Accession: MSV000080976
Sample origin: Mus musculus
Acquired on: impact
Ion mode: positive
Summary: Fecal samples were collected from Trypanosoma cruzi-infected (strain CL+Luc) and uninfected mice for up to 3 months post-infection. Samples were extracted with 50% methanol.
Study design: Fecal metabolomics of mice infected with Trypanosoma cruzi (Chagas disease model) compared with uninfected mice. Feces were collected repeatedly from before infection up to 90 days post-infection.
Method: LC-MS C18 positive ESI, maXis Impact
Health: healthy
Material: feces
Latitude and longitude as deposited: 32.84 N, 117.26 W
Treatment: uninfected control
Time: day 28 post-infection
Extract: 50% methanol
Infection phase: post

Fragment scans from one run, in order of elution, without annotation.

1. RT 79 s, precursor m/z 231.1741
strong (>30%): 86.103 70.072
medium (5-30%): 74.067 84.087 132.085 170.063 132.105 159.095 130.068 69.076 129.106 144.087 130.089 185.086 174.993 198.932
weak (<5%): 120.086 216.944 169.081

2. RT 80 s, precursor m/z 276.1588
strong (>30%): 136.081 234.955
medium (5-30%): 252.966 119.054 116.076 91.060 216.943 132.107 86.101 143.124 198.934 120.086 110.077 235.955 236.953 189.128 146.066 70.073
weak (<5%): 129.107 213.925 183.918 137.081

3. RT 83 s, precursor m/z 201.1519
strong (>30%): 176.986 158.975 174.989
medium (5-30%): 86.102 194.995 175.124 168.969 156.981 184.977 110.077 140.964 158.096 130.101 115.060 70.072 142.073 122.956 130.070 159.098

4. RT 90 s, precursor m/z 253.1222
strong (>30%): 234.956
medium (5-30%): 120.086 216.945 198.934 148.118 235.956 236.954 84.087 166.089 130.090
weak (<5%): 163.033 110.076 136.080 127.013 132.086 181.041 145.022 121.087 84.966 213.930 175.126 103.066

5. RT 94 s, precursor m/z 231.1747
strong (>30%): 86.103 72.087
medium (5-30%): 69.076 132.107 70.072
weak (<5%): 130.091 84.085 120.087 110.077 170.069 116.075 118.091 74.068 129.108 145.022 115.061 163.033 87.107 181.040 87.054 160.043 194.909

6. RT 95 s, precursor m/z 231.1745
strong (>30%): 86.103 72.088
medium (5-30%): 132.106 70.072 69.078 84.086 163.033
weak (<5%): 74.067 87.105 73.090 97.999 116.078 127.013 144.089 145.017 158.931 170.966 124.084 103.058 121.972

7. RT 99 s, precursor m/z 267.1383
strong (>30%): 120.087
medium (5-30%): 166.092 110.077 84.086 146.067 74.069 129.111 132.086 167.092 118.065 221.134 158.100 163.043 130.071 144.085 156.085 170.066 131.008 188.073 72.089
weak (<5%): 238.984

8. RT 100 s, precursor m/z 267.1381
strong (>30%): 120.086
medium (5-30%): 74.067 166.092 146.066 110.076
weak (<5%): 158.101 121.087 84.087 234.958 130.068 136.937 188.074 130.091 84.050 107.057 84.966 97.974 103.060 119.078 176.114 91.059 193.023

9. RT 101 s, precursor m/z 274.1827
strong (>30%): 234.956 129.108
medium (5-30%): 216.945 252.965 72.088 116.076 100.081 198.934 156.080 118.091 84.966 121.069 110.074 120.086 173.097 84.088 84.051 144.090 153.070
weak (<5%): 136.082 176.945 175.128

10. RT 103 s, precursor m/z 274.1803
strong (>30%): 234.955 129.108
medium (5-30%): 252.966 72.088 216.945 100.082 116.076 86.105 110.078 198.938 235.955 121.069 157.103
weak (<5%): 130.109 158.932 152.077 118.091 149.065 144.087 170.066 136.083 84.966

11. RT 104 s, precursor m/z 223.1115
strong (>30%): 120.086
medium (5-30%): 185.086 186.094 103.060 108.074 121.089 107.064
weak (<5%): 176.983 187.097 166.091 179.003 84.084 146.069 149.065 169.068 221.064 170.966 131.054 70.072 72.086 156.976 104.053

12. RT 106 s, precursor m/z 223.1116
strong (>30%): 120.086 185.086 186.093 108.073
medium (5-30%): 107.065 103.060 221.062 187.098 166.092 174.992
weak (<5%): 149.065 130.092 136.079 146.067 84.084 129.110 176.987 109.075 156.977 170.076 115.060 131.052

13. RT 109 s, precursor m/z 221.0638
strong (>30%): 186.095 120.085 185.087 108.073 107.066
medium (5-30%): 221.063 103.060 84.965 84.088 187.098 176.990 130.070 132.049 103.012 109.076 166.093 174.990 158.974 124.082

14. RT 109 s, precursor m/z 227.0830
strong (>30%): 116.076 86.103
medium (5-30%): 174.990 184.973 70.072 72.087 156.978 110.077 69.076 158.995
weak (<5%): 138.968 120.084 159.094 200.949 91.060 113.970 121.090

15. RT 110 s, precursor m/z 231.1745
strong (>30%): 116.076 86.102 72.087
medium (5-30%): 70.071 69.077 117.080 74.066 120.086 87.106 132.108
weak (<5%): 110.080 132.086 84.088 174.985 84.967 159.040 156.082 129.106

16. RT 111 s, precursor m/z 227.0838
strong (>30%): 116.076 86.102 70.071
medium (5-30%): 174.989 184.973 156.977 69.076 110.076 138.968
weak (<5%): 166.964 120.958 84.087 140.985 147.117

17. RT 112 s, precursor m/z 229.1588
strong (>30%): 116.076 86.103 70.071
medium (5-30%): 72.087 84.087 69.076
weak (<5%): 200.951 110.076 117.079 132.110 175.123 120.082 174.989 156.979 87.104 186.975

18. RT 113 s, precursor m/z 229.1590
strong (>30%): 116.076 86.102
medium (5-30%): 70.072 72.087 69.078 87.105 117.079
weak (<5%): 110.076 174.988 200.954 71.076 121.033 113.967 84.090

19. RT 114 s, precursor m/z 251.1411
strong (>30%): 234.955
medium (5-30%): 216.944 198.935 120.086 110.078 163.048 84.086
weak (<5%): 86.103 84.052 179.062 209.006 129.108 130.090 135.049 159.039 183.030

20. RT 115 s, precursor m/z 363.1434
strong (>30%): 304.097 278.117
medium (5-30%): 86.102 260.106 86.041 110.076 132.107 305.099 132.085 148.064 178.141 232.114 120.086 337.206 261.108 231.079 176.075 113.075 279.118 129.108 185.097 310.915

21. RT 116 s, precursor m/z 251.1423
strong (>30%): 234.956
medium (5-30%): 216.946 198.935 163.045 110.077 120.084 137.064 235.957 183.032
weak (<5%): 86.104 84.086 130.091 173.037 130.072 174.989 201.044 131.070 245.023 135.048 165.019 236.957 70.071

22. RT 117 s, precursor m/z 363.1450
strong (>30%): 304.096 278.116
medium (5-30%): 260.106 86.041 305.101 110.077 86.102 223.160 176.075 320.907 279.117 132.108 261.112 187.148 72.089 178.141 130.069 99.064 304.045 150.060 130.091
weak (<5%): 113.076

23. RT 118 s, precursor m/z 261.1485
strong (>30%): 84.050 86.102
medium (5-30%): 132.107 198.118 130.055 231.023 234.955 170.122 142.054 213.012 143.123 146.064 152.113 244.122 244.937 132.089 85.056 144.085 102.060 248.947 130.091 212.924

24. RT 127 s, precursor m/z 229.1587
strong (>30%): 116.076 86.102
medium (5-30%): 70.072
weak (<5%): 117.079 69.076 72.087

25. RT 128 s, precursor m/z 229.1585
strong (>30%): 116.076 86.103 70.072
medium (5-30%): 69.077
weak (<5%): 87.106 117.078

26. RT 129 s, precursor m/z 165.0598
strong (>30%): 84.966
medium (5-30%): 102.977 120.086 133.986 103.059 142.992 123.048

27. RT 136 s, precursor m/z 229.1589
strong (>30%): 116.076 86.103 70.072
medium (5-30%): 72.087 69.077
weak (<5%): 84.087 117.078 132.106

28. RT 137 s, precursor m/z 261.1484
strong (>30%): 170.064 144.087 159.096 84.050 86.102 132.085 142.070
medium (5-30%): 130.069 188.074 160.100 234.954 198.118 132.108 70.073 120.087 244.121 171.066 84.088 145.086 95.065 115.060 239.025

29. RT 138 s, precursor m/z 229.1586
strong (>30%): 116.076 86.102 70.072 72.087
weak (<5%): 117.078 132.107 69.076 87.105 84.088

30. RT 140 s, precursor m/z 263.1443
strong (>30%): 137.065 170.064 86.103 132.086 159.097 144.085
medium (5-30%): 70.071 142.071 84.051 179.076 188.073 234.956 120.085 244.940 130.069 239.026 110.074 203.087 250.149 198.116 245.096 129.109

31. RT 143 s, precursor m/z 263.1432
strong (>30%): 137.065 170.064 70.071 159.097 86.102 142.070
medium (5-30%): 188.073 144.083 120.085 132.087 197.043 84.050 130.067 84.089 107.054 234.953 115.060 179.074 171.067 110.076 160.092 130.092

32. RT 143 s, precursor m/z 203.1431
strong (>30%): 118.070 146.065 178.053 132.049 132.087 144.085 143.078 86.102
medium (5-30%): 130.070 170.066 142.070 91.060 188.075 115.059 159.098 174.988 117.063 120.087 160.044 103.059

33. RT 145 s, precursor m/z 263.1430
strong (>30%): 170.065 70.072 137.065 86.103 159.098
medium (5-30%): 188.073 110.077 120.085 142.070 84.087 144.086 84.049 132.086 171.069 197.043 130.073 91.061 213.040 129.107 103.061 179.034 234.956

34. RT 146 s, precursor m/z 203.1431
strong (>30%): 146.065 118.070 178.055 132.049 143.078 160.044 132.086 170.065 144.085 120.086
medium (5-30%): 130.070 115.059 188.075 142.070 159.096 117.075 117.063 91.060 84.087 174.989 86.102 116.057

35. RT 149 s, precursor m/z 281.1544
strong (>30%): 136.079
medium (5-30%): 116.076 72.088 84.088 119.054 162.047 110.078 129.108 130.090 165.058 70.073 120.087 107.055 147.117 86.103 91.060 137.081 141.105 123.048 159.101 84.049 199.037

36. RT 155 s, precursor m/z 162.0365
strong (>30%): 116.055 144.049 89.044 134.065
medium (5-30%): 117.061 145.053 107.054 105.051 143.042 133.056 146.066 91.059
weak (<5%): 115.047 106.071 126.040 146.039

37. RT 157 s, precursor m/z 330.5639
strong (>30%): 162.060 282.032
medium (5-30%): 264.022 238.042 208.065 256.052 163.062 220.032 202.022 246.011 210.048 254.038 300.042
weak (<5%): 144.049 228.059 283.036 236.029 134.065 192.037 190.054 265.026 218.017

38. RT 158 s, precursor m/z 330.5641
strong (>30%): 162.060 282.032
medium (5-30%): 264.022 208.065 238.043 256.053 163.063 220.032 246.012 202.022 210.048 254.037 300.042
weak (<5%): 144.049 192.038 228.058 236.029 134.065 283.035 190.054 218.016

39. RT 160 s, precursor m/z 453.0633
strong (>30%): 282.033 264.022
medium (5-30%): 162.061 209.144 246.014 283.034 208.064 453.065 300.043 110.077 256.053 238.044 220.033 129.108 237.139 120.087 190.053 215.144 265.024 244.133 202.022 164.121

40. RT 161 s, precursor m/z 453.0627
strong (>30%): 282.033 264.022 162.060
medium (5-30%): 246.013 300.041 256.051 283.036 209.143 238.042 110.077 453.062 208.064 86.103 220.033 245.189 237.137 202.023 230.044 129.107 265.024 244.132 215.143

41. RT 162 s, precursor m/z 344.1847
strong (>30%): 86.102 185.096 70.072 229.158 162.060 116.076 328.011 199.186
medium (5-30%): 155.123 187.043 200.143 213.090 183.118 125.074 141.108 159.048 300.019 201.127 110.077 72.087 267.138 148.116

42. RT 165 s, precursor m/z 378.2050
strong (>30%): 136.081 169.138 70.071 162.060 116.076
medium (5-30%): 110.076 120.086 182.087 282.032 86.103 129.107 170.141 235.149 72.088 196.062 264.020 156.084 159.096 279.136 197.134 130.092 84.086

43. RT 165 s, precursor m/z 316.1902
strong (>30%): 173.133 86.103 116.076
medium (5-30%): 110.076 70.072 162.061 120.086 84.087 157.103 128.113 201.129 264.026 130.091 129.107 147.116 169.138 219.139 136.080 282.033 87.106 122.075 158.092

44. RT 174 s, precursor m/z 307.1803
strong (>30%): 70.072 112.092 110.076 203.037 137.065
medium (5-30%): 86.103 221.047 175.124 146.032 84.087 307.182 130.093 146.066 156.081 120.086 305.155 136.082 170.100 159.097 129.107 188.076 162.061

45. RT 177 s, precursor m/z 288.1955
strong (>30%): 129.107 72.087 86.103
medium (5-30%): 143.123 116.076 170.101 132.107 120.086 110.076 70.072 130.111
weak (<5%): 84.087 157.103 168.086 180.086 216.107 146.066 171.104 130.090 130.070 170.063 132.088

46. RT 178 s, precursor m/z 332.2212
strong (>30%): 173.133 132.049
medium (5-30%): 86.102 330.122 244.111 120.086 128.113 101.077 187.148 105.062 146.065 188.075 110.076 129.109 72.087 174.137 84.087 133.054 155.122 216.117 74.066 136.081

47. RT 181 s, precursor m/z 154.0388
strong (>30%): 128.055 146.066 129.061
medium (5-30%): 132.050 130.070 117.062 145.057 144.049 56.972 105.049 147.067

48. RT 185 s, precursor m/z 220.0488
strong (>30%): 146.065 128.055 202.023
medium (5-30%): 162.059 130.070 107.055 120.084 156.061 186.027 110.076 147.068 184.012 204.038 84.086 91.059 160.026 132.048 218.017 134.065
weak (<5%): 77.045 192.039 103.059

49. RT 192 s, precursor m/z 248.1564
strong (>30%): 225.096 155.123
medium (5-30%): 112.117 210.073 226.099 84.087 131.054 107.055 113.076 120.062 91.061 103.060 179.090 119.055 207.085 182.077 197.101 104.067 211.079
weak (<5%): 178.083 156.126 154.083

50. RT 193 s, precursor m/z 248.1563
strong (>30%): 225.095 155.123
medium (5-30%): 112.117 210.072 107.055 226.098 84.087 113.076 131.055 91.060 120.062 182.077 207.086 119.055 179.090 103.060 197.101 129.144 104.067 211.078 156.127 229.206

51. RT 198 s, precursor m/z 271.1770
strong (>30%): 107.055 150.072 155.122 191.075 112.118
medium (5-30%): 84.087 165.096 163.080 135.049 121.071 113.076 206.122 151.079 108.059 201.115 148.057 156.126 129.144 110.076 120.085 192.076 241.043

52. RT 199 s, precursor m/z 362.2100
strong (>30%): 201.128 86.103 120.087 169.138 70.072 263.144 132.107 116.076
medium (5-30%): 206.122 156.105 141.107 213.127 166.091 72.088 183.117 159.096 216.117 188.074 132.087 136.080 155.122 84.087

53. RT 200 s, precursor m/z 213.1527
strong (>30%): 135.122 93.076
medium (5-30%): 107.091 79.061 133.107 91.060 83.055 136.125 105.075 149.138 81.077 97.071
weak (<5%): 105.049 95.056 95.091 195.096 121.070 109.069 125.067 108.095 77.045 134.113

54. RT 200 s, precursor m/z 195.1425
strong (>30%): 135.122
medium (5-30%): 93.075 79.061 105.051 107.091 133.107 91.061 105.075 135.051 95.055 81.077 147.067 159.120 83.056 97.069 107.055 67.062 118.047 136.124
weak (<5%): 129.059 95.091 177.132

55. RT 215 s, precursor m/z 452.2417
strong (>30%): 146.086 100.082
medium (5-30%): 259.170 86.103 156.071 147.089 213.165 120.086 241.158
weak (<5%): 187.149 239.181 166.092 101.083 260.171 279.174 173.097 169.138 126.096 215.144

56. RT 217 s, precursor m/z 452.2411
strong (>30%): 146.086 100.081
medium (5-30%): 259.168 120.086 86.102 147.088 166.091 213.165 180.107 239.179 126.097 377.180 110.076 241.159 347.131 215.144
weak (<5%): 147.119 187.148 136.081 449.202 169.137 365.141

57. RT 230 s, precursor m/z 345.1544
strong (>30%): 345.155 273.135
medium (5-30%): 120.085 327.100 274.136 110.077 287.150 86.103 299.107 147.114 130.090 309.089 187.083 159.098 230.048 283.101 281.093 166.092
weak (<5%): 131.092 84.088 215.132 343.168

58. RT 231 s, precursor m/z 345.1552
strong (>30%): 273.134 345.154
medium (5-30%): 130.071 110.076 274.137 86.103 120.087 327.100 147.124 299.103 309.087 72.088 107.093 230.051 146.117 287.151 159.120
weak (<5%): 157.106 131.091 84.088 285.163 107.055

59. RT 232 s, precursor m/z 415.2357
strong (>30%): 413.253 159.096 120.086 250.148 220.137 137.065 237.163 267.174
medium (5-30%): 127.091 301.158 86.103 107.055 72.087 170.065 143.123 125.076 377.282 188.076 395.292 130.071 259.169 110.076

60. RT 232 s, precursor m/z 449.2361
strong (>30%): 377.218 449.238 159.097 120.086 86.103
medium (5-30%): 378.221 170.065 185.134 187.092 130.071 157.139 146.087 272.179 110.076 144.084 132.085 166.091 173.136 180.105 133.107 160.100 129.108

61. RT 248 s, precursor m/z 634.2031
strong (>30%): 536.237 537.241
medium (5-30%): 534.222 538.238 554.246 535.225
weak (<5%): 552.233 518.228 522.248 555.252

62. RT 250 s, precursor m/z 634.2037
strong (>30%): 536.237
medium (5-30%): 537.240 534.222 538.238 554.247
weak (<5%): 535.225 522.249 518.229 552.230 555.252

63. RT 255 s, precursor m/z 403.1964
strong (>30%): 331.176 403.197
medium (5-30%): 332.179 345.191 273.170
weak (<5%): 86.103 357.166 346.190 273.136 107.091 95.055 153.097 144.083
